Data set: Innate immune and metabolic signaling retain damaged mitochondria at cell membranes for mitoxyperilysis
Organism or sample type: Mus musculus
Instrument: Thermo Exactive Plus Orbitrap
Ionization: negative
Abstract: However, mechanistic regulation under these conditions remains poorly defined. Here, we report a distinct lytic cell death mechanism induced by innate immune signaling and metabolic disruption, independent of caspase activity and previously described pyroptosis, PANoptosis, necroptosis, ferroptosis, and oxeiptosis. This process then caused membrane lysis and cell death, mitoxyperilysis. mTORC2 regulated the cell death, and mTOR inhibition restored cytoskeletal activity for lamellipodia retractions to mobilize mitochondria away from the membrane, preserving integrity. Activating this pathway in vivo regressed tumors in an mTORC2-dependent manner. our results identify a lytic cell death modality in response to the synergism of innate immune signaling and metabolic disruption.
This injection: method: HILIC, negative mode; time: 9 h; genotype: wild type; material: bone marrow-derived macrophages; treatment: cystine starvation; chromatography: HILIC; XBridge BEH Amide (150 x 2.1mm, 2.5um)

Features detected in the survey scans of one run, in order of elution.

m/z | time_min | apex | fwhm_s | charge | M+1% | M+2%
590.0819 | 15.57 | 5.2e5 | 13 | - | - | -
529.1362 | 15.57 | 5.0e5 | 9 | - | - | -
238.0252 | 15.57 | 4.0e5 | 16 | - | - | -
611.1410 | 15.57 | 3.9e5 | 7 | - | - | -
167.0212 | 15.57 | 3.6e5 | 9 | - | - | -
295.1273 | 15.57 | 2.9e5 | 7 | - | - | -
413.0863 | 15.57 | 2.9e5 | 9 | - | - | -
349.0914 | 15.57 | 2.8e5 | 11 | - | - | -
356.0284 | 15.57 | 2.8e5 | 18 | - | - | -
265.9886 | 15.57 | 2.6e5 | 13 | - | - | -
858.0777 | 15.57 | 2.5e5 | 9 | - | - | -
385.0991 | 15.57 | 2.3e5 | 13 | - | - | -
504.0393 | 15.57 | 2.3e5 | 9 | - | - | -
374.0365 | 15.57 | 2.0e5 | 11 | - | - | -
140.9720 | 15.57 | 1.9e5 | 13 | - | - | -
668.0467 | 15.57 | 1.9e5 | 11 | - | - | -
511.9744 | 15.61 | 1.1e6 | 11 | - | - | -
426.0758 | 15.61 | 9.4e5 | 16 | - | - | -
755.0905 | 15.61 | 8.6e5 | 7 | - | - | -
327.0630 | 15.61 | 7.6e5 | 9 | - | - | -
837.0946 | 15.61 | 6.4e5 | 11 | - | - | -
508.0785 | 15.61 | 4.6e5 | 16 | - | - | -
140.9988 | 15.61 | 4.3e5 | 22 | - | - | -
839.9925 | 15.61 | 3.4e5 | 9 | - | - | -
672.0856 | 15.61 | 3.3e5 | 16 | - | - | -
184.0591 | 15.61 | 3.2e5 | 9 | - | - | -
163.0401 | 15.61 | 2.9e5 | 13 | - | - | -
754.0918 | 15.61 | 2.8e5 | 13 | - | - | -
232.0124 | 15.61 | 9.7e4 | 13 | - | - | -
372.0367 | 15.61 | 9.3e4 | 11 | - | - | -
125.0043 | 15.65 | 1.1e6 | 9 | - | - | -
429.9720 | 15.65 | 1.0e6 | 11 | - | - | -
837.9954 | 15.65 | 9.0e5 | 11 | - | - | -
675.9835 | 15.65 | 8.7e5 | 9 | - | - | -
191.9948 | 15.65 | 7.2e5 | 9 | - | - | -
347.9693 | 15.65 | 5.8e5 | 9 | - | - | -
757.9882 | 15.65 | 5.4e5 | 11 | - | - | -
263.9687 | 15.65 | 4.7e5 | 9 | - | - | -
602.0104 | 15.65 | 4.6e5 | 9 | - | - | -
438.0039 | 15.65 | 4.4e5 | 9 | - | - | -
520.0062 | 15.65 | 4.2e5 | 9 | - | - | -
121.0295 | 15.65 | 3.3e5 | 31 | - | - | -
208.9850 | 15.65 | 2.5e5 | 9 | - | - | -
97.0267 | 15.65 | 2.0e5 | 18 | - | - | -
128.0048 | 15.65 | 1.8e5 | 25 | - | - | -
101.0608 | 15.65 | 1.0e5 | 48 | - | - | -
472.0037 | 15.65 | 6.5e4 | 25 | - | - | -
163.0612 | 15.69 | 6.4e5 | 7 | - | - | -
341.1968 | 15.69 | 5.2e5 | 234 | 1 | 16 | -
363.1174 | 15.69 | 5.1e5 | 7 | - | - | -
134.0472 | 15.69 | 2.3e5 | 18 | - | - | -
255.2327 | 15.69 | 2.2e5 | 18 | - | - | -
140.9826 | 15.69 | 8.1e4 | 18 | - | - | -
87.0449 | 15.69 | 8.1e4 | 30 | - | - | -
679.1298 | 15.72 | 1.8e5 | 16 | - | - | -
561.9908 | 15.72 | 1.4e5 | 23 | - | - | -
233.1546 | 15.72 | 1.3e5 | 34 | - | - | -
852.0875 | 15.76 | 4.3e5 | 9 | - | - | -
813.9999 | 15.76 | 2.5e5 | 21 | - | - | -
72.3213 | 15.76 | 1.5e5 | 23 | - | - | -
205.0651 | 15.80 | 1.0e6 | 7 | - | - | -
688.0800 | 15.80 | 8.7e5 | 9 | - | - | -
770.0834 | 15.80 | 7.7e5 | 9 | - | - | -
278.0620 | 15.80 | 5.3e5 | 9 | - | - | -
867.5277 | 15.80 | 4.5e5 | 23 | 2 | 86 | -
538.0193 | 15.80 | 4.2e5 | 23 | - | - | -
826.5241 | 15.80 | 3.9e5 | 23 | 1 | 47 | -
127.9965 | 15.80 | 3.5e5 | 18 | - | - | -
179.0561 | 15.80 | 3.0e5 | 21 | - | - | -
141.0612 | 15.80 | 2.8e5 | 21 | - | - | -
797.5461 | 15.80 | 2.6e5 | 21 | - | - | -
896.0050 | 15.80 | 2.3e5 | 18 | - | - | -
143.1077 | 15.80 | 1.9e5 | 18 | - | - | -
113.0244 | 15.80 | 1.9e5 | 14 | - | - | -
750.9528 | 15.80 | 9.2e4 | 18 | - | - | -
577.5503 | 15.80 | 8.5e4 | 23 | - | - | -
119.0350 | 15.80 | 8.4e4 | 21 | - | - | -
345.0153 | 15.80 | 8.2e4 | 23 | - | - | -
335.0334 | 15.80 | 6.3e4 | 25 | - | - | -
82.0031 | 15.84 | 4.6e5 | 11 | - | - | -
143.0235 | 15.84 | 3.8e5 | 41 | - | - | -
129.0557 | 15.84 | 2.8e5 | 14 | - | - | -
147.9465 | 15.84 | 1.9e5 | 34 | - | - | -
141.0635 | 15.84 | 9.0e4 | 23 | - | - | -
719.0511 | 15.84 | 8.0e4 | 12 | - | - | -
141.0404 | 15.84 | 7.7e4 | 12 | - | - | -
647.0523 | 15.84 | 6.7e4 | 21 | - | - | -
91.6329 | 15.87 | 7.0e5 | 16 | - | - | -
219.0985 | 15.87 | 6.8e5 | 9 | - | - | -
422.1514 | 15.87 | 3.8e5 | 7 | - | - | -
143.9912 | 15.87 | 3.6e5 | 25 | - | - | -
140.9986 | 15.87 | 3.2e5 | 21 | - | - | -
279.1196 | 15.87 | 2.4e5 | 9 | - | - | -
597.1243 | 15.87 | 2.4e5 | 16 | - | - | -
865.0328 | 15.87 | 2.3e5 | 21 | - | - | -
99.0063 | 15.87 | 2.2e5 | 21 | - | - | -
565.0481 | 15.87 | 1.9e5 | 23 | - | - | -
249.9779 | 15.87 | 1.0e5 | 27 | - | - | -
80.9251 | 15.87 | 7.7e4 | 21 | - | - | -
340.1489 | 15.91 | 1.1e6 | 9 | - | - | -
